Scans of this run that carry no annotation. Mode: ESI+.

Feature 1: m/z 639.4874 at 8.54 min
321.2114: 30% / 322.2142: 5% / 323.2224: 3% / 336.1930: 2% / 339.1370: 3% / 339.2211: 78% / 340.2283: 12% / 345.2468: 3% / 353.1361: 2% / 357.2317: 61% / 357.6722: 2% / 358.2354: 13% / 359.2402: 5% / 375.2386: 20% / 376.2410: 5% / 574.7838: 2% / 626.4822: 2% / 639.4881: 100%

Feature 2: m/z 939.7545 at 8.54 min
321.2094: 13% / 339.1788: 2% / 339.2226: 37% / 340.2242: 10% / 341.3196: 3% / 345.2374: 6% / 357.2290: 44% / 358.2322: 13% / 359.2385: 3% / 369.2379: 2% / 375.2445: 5% / 376.2451: 5% / 533.1797: 2% / 620.0490: 2% / 639.4028: 5% / 639.4883: 100% / 640.4892: 43% / 641.4948: 6%

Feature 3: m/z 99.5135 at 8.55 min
77.9985: 15% / 87.0048: 100% / 88.0065: 52% / 90.9476: 12% / 91.0090: 16% / 96.0059: 20% / 96.9900: 16% / 97.0061: 15% / 97.8651: 15% / 98.0014: 24%

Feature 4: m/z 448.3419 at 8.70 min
108.9138: 5% / 120.0824: 67% / 121.0887: 10% / 137.1351: 5% / 149.0589: 6% / 166.0864: 100% / 167.0863: 12% / 231.2720: 5% / 240.9480: 5% / 318.0008: 4% / 322.0854: 7% / 348.8943: 4% / 385.0922: 4% / 430.3305: 81% / 431.3365: 21% / 433.3650: 5% / 438.8359: 4% / 441.8615: 4%

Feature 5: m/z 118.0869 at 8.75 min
76.9333: 6% / 94.9421: 5% / 104.9397: 4% / 118.0877: 100%

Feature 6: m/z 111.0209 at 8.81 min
77.9991: 45% / 78.9309: 14% / 83.0004: 15% / 84.9502: 14% / 87.0047: 100% / 88.0047: 80% / 88.9998: 13% / 96.0114: 56% / 97.0093: 47% / 98.0104: 29% / 99.0148: 44% / 99.9479: 11% / 100.0170: 62% / 106.0181: 21% / 107.0104: 15% / 108.0154: 14% / 109.0168: 14% / 111.0206: 16%

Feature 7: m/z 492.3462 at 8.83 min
81.0709: 8% / 111.1204: 7% / 142.0268: 8% / 155.0103: 11% / 174.8985: 6% / 175.0136: 5% / 198.0512: 7% / 231.2134: 7% / 277.2114: 7% / 320.3279: 19% / 321.3328: 13% / 338.3394: 11% / 355.3022: 6% / 418.3077: 10% / 458.2766: 6% / 474.3248: 7% / 488.8132: 8% / 492.3420: 100%

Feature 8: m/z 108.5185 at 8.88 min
87.0061: 100% / 88.0045: 27% / 90.9254: 21% / 91.0100: 9% / 97.0113: 21% / 99.0130: 17%

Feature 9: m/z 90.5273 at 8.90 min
78.0006: 14% / 87.0063: 100% / 88.0074: 45%

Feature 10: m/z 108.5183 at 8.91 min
76.9571: 19% / 87.0054: 100% / 88.9031: 16% / 96.0112: 45%

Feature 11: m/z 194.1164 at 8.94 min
133.9284: 5% / 135.0004: 12% / 135.0449: 14% / 137.1120: 4% / 154.9408: 6% / 157.8897: 5% / 164.9824: 6% / 169.9892: 8% / 174.8887: 6% / 177.0589: 9% / 194.1168: 100%

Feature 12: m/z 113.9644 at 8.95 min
89.9408: 7% / 100.0023: 15% / 100.9432: 9% / 108.0135: 11% / 108.9605: 11% / 113.9638: 100%

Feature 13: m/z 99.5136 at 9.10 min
78.0013: 32% / 87.0052: 100% / 88.0067: 63% / 88.9996: 13% / 93.0030: 21% / 96.0100: 15% / 97.0105: 65%

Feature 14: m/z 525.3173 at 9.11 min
125.0079: 8% / 133.0668: 6% / 184.0719: 13% / 193.1304: 10% / 206.0840: 7% / 226.9842: 8% / 239.0693: 7% / 266.2486: 7% / 275.1295: 7% / 293.7929: 8% / 353.3052: 100% / 354.3149: 16% / 355.3134: 9% / 357.2868: 7% / 383.3233: 7% / 430.9675: 9% / 455.8226: 7% / 467.2664: 10%

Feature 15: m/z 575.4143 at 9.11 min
112.9557: 6% / 299.1984: 5% / 300.9474: 5% / 315.1540: 4% / 318.9478: 5% / 330.9353: 4% / 355.2847: 4% / 360.7485: 5% / 401.6697: 4% / 499.9906: 5% / 504.7453: 4% / 516.0681: 4% / 526.5132: 4% / 533.4872: 7% / 538.6869: 5% / 572.4656: 5% / 573.4368: 7% / 575.4146: 100%

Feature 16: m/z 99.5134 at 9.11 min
74.9341: 30% / 77.9981: 33% / 87.0047: 100% / 88.0060: 59% / 96.0100: 66% / 97.0114: 83% / 98.0054: 49%

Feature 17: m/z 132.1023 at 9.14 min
74.9399: 11% / 79.0023: 18% / 86.0989: 100% / 87.1012: 10% / 88.0050: 14% / 98.0074: 16% / 111.0206: 45% / 115.9664: 23% / 119.9983: 11% / 121.9695: 22% / 126.9257: 5% / 127.9745: 13% / 132.1001: 54%

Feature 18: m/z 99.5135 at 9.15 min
79.0010: 36% / 79.0176: 23% / 87.0047: 76% / 88.0046: 51% / 89.0073: 21% / 90.9478: 36% / 96.0110: 23% / 97.0102: 100% / 97.0277: 48% / 98.0103: 62%

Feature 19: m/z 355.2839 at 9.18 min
115.9656: 14% / 141.1284: 9% / 149.0330: 12% / 149.1352: 11% / 165.1658: 9% / 180.1828: 9% / 181.1514: 9% / 187.0412: 9% / 245.2286: 12% / 249.0433: 12% / 263.2448: 13% / 278.1844: 11% / 289.1034: 10% / 330.7386: 9% / 333.9057: 9% / 335.2559: 9% / 337.3893: 11% / 355.2825: 100%

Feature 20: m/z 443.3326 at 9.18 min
133.0058: 4% / 135.9295: 3% / 145.9270: 4% / 170.0618: 3% / 201.1119: 4% / 204.0679: 3% / 208.0149: 4% / 245.0892: 4% / 293.7608: 3% / 333.0870: 5% / 334.1852: 3% / 351.8098: 4% / 375.1091: 3% / 381.1278: 3% / 382.3221: 3% / 393.2284: 4% / 394.2570: 4% / 443.3329: 100%

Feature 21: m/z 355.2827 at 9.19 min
95.0175: 5% / 109.1039: 6% / 137.1338: 5% / 165.1759: 7% / 188.9859: 7% / 219.1794: 8% / 245.1808: 4% / 263.2350: 11% / 281.9026: 7% / 296.8140: 5% / 305.8981: 5% / 313.0990: 5% / 326.9162: 9% / 331.9197: 6% / 335.3046: 8% / 337.2243: 7% / 353.6669: 7% / 355.2805: 100%

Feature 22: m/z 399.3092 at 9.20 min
115.9650: 4% / 130.9983: 4% / 143.0846: 4% / 219.0123: 5% / 235.8270: 5% / 292.8401: 5% / 296.7886: 5% / 305.6765: 5% / 321.1993: 6% / 324.9416: 5% / 337.2040: 7% / 337.8088: 5% / 341.1150: 5% / 341.8536: 5% / 345.2189: 5% / 356.1657: 6% / 384.2935: 5% / 399.3083: 100%

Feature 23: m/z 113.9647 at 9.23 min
89.9550: 19% / 90.0018: 40% / 90.9471: 12% / 100.9422: 10% / 100.9932: 11% / 102.0123: 20% / 113.9645: 100%

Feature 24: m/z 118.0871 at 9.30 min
74.9367: 6% / 76.9353: 14% / 97.0157: 7% / 118.0873: 100%

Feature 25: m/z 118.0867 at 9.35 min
76.9363: 5% / 118.0878: 100%

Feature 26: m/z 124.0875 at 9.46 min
115.9649: 26% / 124.0882: 100%

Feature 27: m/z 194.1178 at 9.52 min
92.9507: 8% / 114.9835: 9% / 120.0822: 5% / 135.0435: 34% / 166.0823: 7% / 170.0484: 6% / 170.9479: 13% / 179.9684: 9% / 185.0587: 8% / 194.1162: 100%

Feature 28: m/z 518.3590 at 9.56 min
164.0070: 5% / 176.9893: 9% / 224.2032: 5% / 279.2332: 5% / 295.1440: 5% / 298.2879: 5% / 303.1896: 6% / 457.1086: 5% / 457.3077: 10% / 459.3003: 5% / 473.2902: 12% / 475.3143: 37% / 476.3008: 10% / 479.8148: 5% / 500.3703: 6% / 516.3416: 26% / 516.6833: 6% / 518.3547: 100%

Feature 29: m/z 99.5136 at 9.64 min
87.0072: 100% / 88.0061: 35% / 97.0108: 57%

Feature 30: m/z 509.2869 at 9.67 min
142.0265: 14% / 165.0527: 11% / 169.0577: 7% / 172.0986: 7% / 184.1203: 7% / 204.0781: 8% / 231.0979: 8% / 277.2154: 7% / 285.0270: 7% / 326.0074: 7% / 332.1311: 8% / 359.1479: 8% / 367.1939: 10% / 373.2218: 7% / 425.2380: 8% / 446.2537: 10% / 467.9593: 8% / 509.2926: 100%

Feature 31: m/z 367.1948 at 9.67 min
83.0051: 7% / 133.0327: 10% / 161.1308: 7% / 175.1454: 9% / 185.1162: 8% / 187.1125: 9% / 201.0458: 9% / 229.8596: 9% / 269.0557: 9% / 275.1602: 9% / 282.1382: 10% / 323.6742: 9% / 324.1176: 11% / 324.2645: 8% / 326.2452: 11% / 344.0433: 9% / 365.1350: 13% / 367.1948: 100%

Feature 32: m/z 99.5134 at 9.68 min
74.9396: 19% / 79.0010: 48% / 87.0050: 79% / 88.0076: 100% / 96.0114: 26% / 97.0118: 86%

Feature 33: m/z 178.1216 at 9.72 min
91.0516: 7% / 98.9906: 4% / 125.9863: 6% / 135.0903: 6% / 135.9261: 5% / 135.9644: 8% / 138.0888: 8% / 155.9701: 8% / 178.1208: 100%

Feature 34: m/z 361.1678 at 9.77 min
140.9829: 16% / 153.9902: 15% / 169.0165: 30% / 170.9928: 14% / 181.0113: 15% / 183.0431: 22% / 185.0109: 23% / 189.0075: 16% / 198.9992: 28% / 205.0184: 16% / 207.0652: 14% / 211.0158: 17% / 217.0505: 20% / 223.0276: 24% / 225.0358: 17% / 239.0262: 15% / 359.1634: 44% / 361.1664: 100%

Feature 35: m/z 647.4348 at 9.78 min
87.0456: 2% / 211.0648: 4% / 320.0564: 2% / 343.1321: 3% / 343.1946: 100% / 344.1982: 15% / 345.1982: 3% / 345.2375: 2% / 346.1918: 2% / 361.1540: 2% / 361.2061: 41% / 362.2103: 5% / 647.4296: 5%

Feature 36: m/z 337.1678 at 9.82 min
142.9996: 8% / 153.0241: 4% / 163.9874: 4% / 171.0313: 4% / 174.9932: 4% / 179.0054: 4% / 189.0063: 11% / 193.0036: 7% / 199.0237: 5% / 203.0181: 4% / 213.0206: 4% / 219.0344: 4% / 239.0283: 4% / 239.0529: 4% / 243.0470: 5% / 269.0833: 4% / 335.1638: 6% / 337.1680: 100%

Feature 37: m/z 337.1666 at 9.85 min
140.9849: 10% / 143.0006: 12% / 167.0098: 8% / 173.0304: 5% / 174.9850: 8% / 176.9990: 5% / 183.0002: 5% / 185.0080: 9% / 189.0067: 17% / 191.0040: 9% / 199.0022: 8% / 215.0182: 6% / 225.0356: 11% / 239.0328: 5% / 239.0527: 13% / 254.0617: 5% / 335.1659: 13% / 337.1664: 100%

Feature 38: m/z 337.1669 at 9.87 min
140.9838: 9% / 142.9996: 8% / 152.9990: 5% / 163.0051: 7% / 164.9987: 7% / 167.0363: 8% / 170.9940: 11% / 174.9881: 6% / 175.9934: 9% / 181.0319: 7% / 189.0046: 21% / 191.0096: 8% / 199.0037: 17% / 201.0242: 7% / 203.0221: 9% / 225.0389: 7% / 335.1666: 13% / 337.1658: 100%

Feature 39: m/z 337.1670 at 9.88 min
94.9983: 9% / 121.0622: 8% / 143.0015: 8% / 159.9805: 8% / 189.0051: 10% / 199.0014: 9% / 209.0797: 15% / 225.0419: 30% / 226.0539: 8% / 227.0317: 9% / 239.0558: 11% / 243.0695: 9% / 253.0762: 8% / 315.8635: 9% / 333.1432: 8% / 335.1529: 17% / 335.2336: 23% / 337.1642: 100%

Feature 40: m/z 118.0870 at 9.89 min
90.9062: 10% / 105.9374: 11% / 118.0877: 100%

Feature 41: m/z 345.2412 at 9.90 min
85.1025: 18% / 95.0882: 8% / 125.0942: 14% / 154.0979: 11% / 159.0084: 7% / 161.0569: 11% / 181.9806: 8% / 183.0581: 9% / 184.0723: 9% / 186.1018: 11% / 220.8647: 13% / 285.0750: 10% / 287.1934: 7% / 288.9284: 13% / 302.9491: 8% / 327.6991: 9% / 333.0245: 11% / 345.2368: 100%

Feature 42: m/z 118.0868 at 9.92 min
76.9360: 8% / 118.0866: 100%

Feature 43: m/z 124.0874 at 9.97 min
78.0343: 6% / 82.0166: 14% / 99.9433: 10% / 115.9552: 16% / 124.0890: 100%

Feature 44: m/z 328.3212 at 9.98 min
109.0993: 13% / 158.9629: 8% / 173.0101: 9% / 189.1765: 7% / 211.8753: 6% / 219.0734: 8% / 235.9178: 8% / 245.2270: 8% / 248.1455: 8% / 254.0900: 8% / 263.2259: 7% / 269.2812: 6% / 288.1873: 6% / 291.9698: 14% / 308.1966: 8% / 313.2840: 8% / 326.2085: 12% / 328.3188: 100%

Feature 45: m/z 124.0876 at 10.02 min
84.9622: 4% / 113.9656: 6% / 115.9626: 5% / 116.9634: 5% / 121.0115: 9% / 122.0215: 5% / 124.0859: 100%

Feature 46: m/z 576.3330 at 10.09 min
119.0856: 100% / 120.0828: 16% / 135.0779: 12% / 166.9787: 6% / 181.0157: 7% / 210.1491: 6% / 339.1259: 6% / 359.2398: 8% / 363.1819: 9% / 389.3365: 7% / 397.2036: 8% / 408.3528: 7% / 411.1893: 9% / 442.9657: 6% / 531.2689: 29% / 532.2875: 16% / 549.6976: 6% / 576.3279: 6%

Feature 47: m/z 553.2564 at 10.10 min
155.0878: 4% / 169.9874: 4% / 190.0189: 4% / 226.1579: 3% / 259.1799: 4% / 319.2115: 3% / 347.2681: 3% / 412.7753: 4% / 420.6981: 5% / 475.7001: 3% / 519.5059: 3% / 526.9971: 4% / 527.9896: 10% / 529.9935: 4% / 532.8297: 3% / 540.5121: 4% / 551.3521: 3% / 553.2557: 100%

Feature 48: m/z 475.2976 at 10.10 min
155.1132: 10% / 160.8883: 11% / 186.9492: 9% / 198.8997: 9% / 247.2424: 9% / 251.0456: 22% / 274.9580: 9% / 307.1110: 44% / 308.1109: 12% / 342.8172: 9% / 363.1739: 86% / 364.1735: 19% / 419.2320: 100% / 421.2407: 17% / 451.2407: 11% / 471.5446: 13% / 472.3443: 10% / 475.3026: 61%

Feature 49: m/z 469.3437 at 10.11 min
130.0639: 6% / 132.0830: 8% / 143.0745: 4% / 144.0803: 7% / 146.0597: 21% / 147.0632: 6% / 159.0919: 37% / 160.0966: 8% / 188.0724: 100% / 189.0742: 9% / 205.0964: 94% / 206.1048: 11% / 347.2160: 4% / 423.3361: 12% / 427.8227: 4% / 447.3049: 4% / 451.3473: 9% / 469.3408: 75%

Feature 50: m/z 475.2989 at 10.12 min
125.0206: 7% / 125.1094: 8% / 152.8987: 10% / 171.0106: 7% / 175.0151: 8% / 176.9776: 10% / 250.9505: 9% / 251.0474: 83% / 272.2620: 7% / 303.9084: 7% / 307.1099: 81% / 363.1718: 100% / 364.1751: 11% / 419.2372: 84% / 420.2375: 22% / 453.0719: 7% / 473.2638: 7% / 475.2954: 76%

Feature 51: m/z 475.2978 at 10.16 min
136.0436: 12% / 182.0794: 8% / 214.1449: 9% / 251.0469: 80% / 252.0485: 33% / 307.1099: 67% / 336.2777: 13% / 363.1752: 100% / 364.1809: 10% / 416.1985: 7% / 419.2325: 54% / 420.2423: 16% / 425.1764: 14% / 429.1505: 8% / 433.2786: 11% / 443.1691: 10% / 473.3748: 8% / 475.2929: 84%

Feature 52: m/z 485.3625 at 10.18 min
162.9743: 13% / 167.1027: 10% / 203.0203: 10% / 221.9439: 12% / 253.2469: 12% / 296.2198: 11% / 301.1144: 13% / 317.2368: 15% / 328.7428: 10% / 336.2839: 21% / 336.7518: 13% / 342.3063: 10% / 445.1179: 18% / 475.3161: 11% / 481.3618: 11% / 482.3522: 10% / 483.3544: 11% / 485.3603: 100%

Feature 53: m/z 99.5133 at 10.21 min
79.0001: 69% / 83.9958: 34% / 88.0064: 100% / 89.0047: 26% / 97.0124: 69%

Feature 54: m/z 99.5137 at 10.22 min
87.0043: 34% / 88.0045: 100% / 89.0028: 46% / 97.0129: 59% / 97.9998: 66%

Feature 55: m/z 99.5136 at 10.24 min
87.0050: 27% / 88.0071: 55% / 92.9517: 27% / 97.0102: 100%

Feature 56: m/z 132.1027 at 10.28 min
86.0981: 100% / 88.0066: 18% / 92.9504: 9% / 97.0092: 7% / 109.0187: 20% / 111.0181: 11% / 112.0211: 21% / 115.9650: 19% / 121.9664: 7% / 122.9685: 9% / 132.1017: 89%

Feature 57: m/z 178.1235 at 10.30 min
91.0549: 14% / 130.8971: 14% / 131.0064: 10% / 137.9640: 9% / 153.9300: 14% / 171.9373: 12% / 178.1210: 100%

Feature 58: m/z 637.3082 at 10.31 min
95.0896: 29% / 227.1034: 23% / 268.9887: 30% / 297.1077: 25% / 309.2832: 35% / 393.0939: 25% / 452.2726: 28% / 544.2749: 25% / 566.3854: 35% / 574.5352: 30% / 581.2474: 91% / 617.5653: 24% / 618.5494: 58% / 621.7761: 25% / 634.4850: 25% / 635.3121: 25% / 635.4285: 100% / 637.3039: 78%

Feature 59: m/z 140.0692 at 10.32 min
114.0898: 5% / 126.9695: 5% / 140.0683: 100%

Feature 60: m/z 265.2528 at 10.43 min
79.0580: 5% / 81.0735: 21% / 97.0670: 6% / 98.9849: 5% / 111.1157: 12% / 114.9833: 5% / 135.1146: 6% / 139.1096: 6% / 149.1300: 8% / 163.1526: 8% / 165.1604: 7% / 173.9908: 9% / 212.1429: 7% / 221.1522: 7% / 247.1956: 7% / 247.2427: 16% / 248.2442: 6% / 265.2516: 100%

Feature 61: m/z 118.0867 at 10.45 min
76.9336: 7% / 118.0872: 100%

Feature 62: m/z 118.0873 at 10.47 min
95.9344: 6% / 105.0250: 15% / 118.0853: 100%

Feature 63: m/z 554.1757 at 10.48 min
207.0310: 23% / 223.0639: 88% / 224.0634: 18% / 225.0441: 42% / 227.0403: 10% / 266.9970: 10% / 281.0501: 12% / 284.0281: 8% / 285.0111: 34% / 297.0790: 14% / 299.0611: 47% / 300.0598: 8% / 301.0595: 7% / 355.0689: 57% / 356.0701: 16% / 371.1019: 100% / 372.1021: 24% / 373.0982: 21%

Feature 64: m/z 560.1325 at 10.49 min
182.1435: 7% / 207.0379: 7% / 225.0376: 8% / 225.0617: 8% / 227.0262: 9% / 228.0420: 8% / 237.1452: 7% / 341.2021: 7% / 358.0687: 17% / 359.0622: 7% / 372.1004: 12% / 373.1101: 11% / 374.0993: 13% / 506.1076: 7% / 557.3906: 16% / 557.4755: 8% / 558.1683: 8% / 560.1313: 100%

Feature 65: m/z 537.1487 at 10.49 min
207.0293: 12% / 223.0629: 52% / 225.0431: 26% / 226.0560: 11% / 266.9979: 19% / 281.0550: 21% / 285.0062: 46% / 297.0813: 14% / 299.0613: 39% / 300.0601: 14% / 355.0677: 61% / 356.0741: 23% / 357.0625: 11% / 359.0201: 9% / 371.0974: 100% / 372.1033: 33% / 373.0974: 18% / 535.3579: 11%

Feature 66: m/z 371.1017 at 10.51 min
108.0000: 13% / 208.9398: 14% / 251.0436: 19% / 266.9992: 42% / 268.9769: 17% / 280.9795: 12% / 281.0485: 13% / 283.0294: 21% / 285.0096: 98% / 286.0041: 15% / 287.0066: 23% / 299.0653: 21% / 351.2079: 14% / 355.0691: 100% / 356.0730: 59% / 357.0688: 30% / 369.1954: 12% / 371.0980: 37%

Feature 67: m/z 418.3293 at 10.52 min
81.0338: 6% / 140.9889: 7% / 173.0073: 5% / 189.0073: 9% / 190.0026: 5% / 213.0401: 9% / 233.0603: 9% / 284.9430: 5% / 326.0308: 5% / 339.1808: 18% / 340.1876: 8% / 342.1127: 9% / 343.0262: 5% / 347.0861: 7% / 376.2024: 9% / 416.3202: 7% / 416.3567: 6% / 418.3275: 100%

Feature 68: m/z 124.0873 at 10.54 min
115.9669: 7% / 124.0869: 100%

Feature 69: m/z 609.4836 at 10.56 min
263.2478: 2% / 277.1400: 3% / 327.2281: 100% / 328.2301: 27% / 607.4066: 4%

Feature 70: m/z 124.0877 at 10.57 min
83.0611: 8% / 115.9644: 6% / 116.9710: 10% / 124.0887: 100%

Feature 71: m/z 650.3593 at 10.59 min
138.0518: 4% / 168.0636: 5% / 186.0731: 11% / 204.0863: 12% / 213.1230: 7% / 261.0304: 7% / 266.0333: 4% / 284.0372: 10% / 295.2050: 4% / 354.2281: 5% / 467.7961: 13% / 468.3040: 4% / 488.3141: 10% / 569.3267: 7% / 569.5729: 5% / 647.3350: 6% / 647.4262: 5% / 650.3589: 100%

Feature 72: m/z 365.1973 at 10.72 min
128.9837: 11% / 163.0101: 8% / 167.0134: 10% / 168.9849: 9% / 183.0504: 10% / 184.9861: 14% / 191.0029: 10% / 198.9985: 9% / 204.0250: 8% / 205.0174: 12% / 212.9983: 11% / 215.0190: 11% / 223.0810: 9% / 227.1217: 8% / 229.0338: 10% / 322.6731: 10% / 363.1925: 10% / 365.1991: 100%

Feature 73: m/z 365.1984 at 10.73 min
131.0996: 5% / 143.0060: 5% / 164.9971: 8% / 167.0401: 10% / 170.9957: 5% / 171.0259: 7% / 174.9925: 6% / 181.0300: 7% / 184.9858: 6% / 185.0095: 6% / 189.0037: 13% / 199.0029: 6% / 199.0250: 6% / 203.0126: 5% / 213.0458: 5% / 232.0419: 5% / 262.1889: 5% / 365.1971: 100%

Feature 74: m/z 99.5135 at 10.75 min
88.0050: 100% / 89.0034: 28% / 97.0108: 84% / 98.0063: 28%

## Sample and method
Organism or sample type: Mus musculus
MS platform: maXis
This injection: treatment: high-fat diet; extract: ethanol-water (9:1); genotype: wild type; health: NASH, obesity, HCC; antibiotics: none; time: 11 months; method: reverse phase C18, ESI positive, maXis Impact HD; material: feces; strain: C57Bl/6
Dataset: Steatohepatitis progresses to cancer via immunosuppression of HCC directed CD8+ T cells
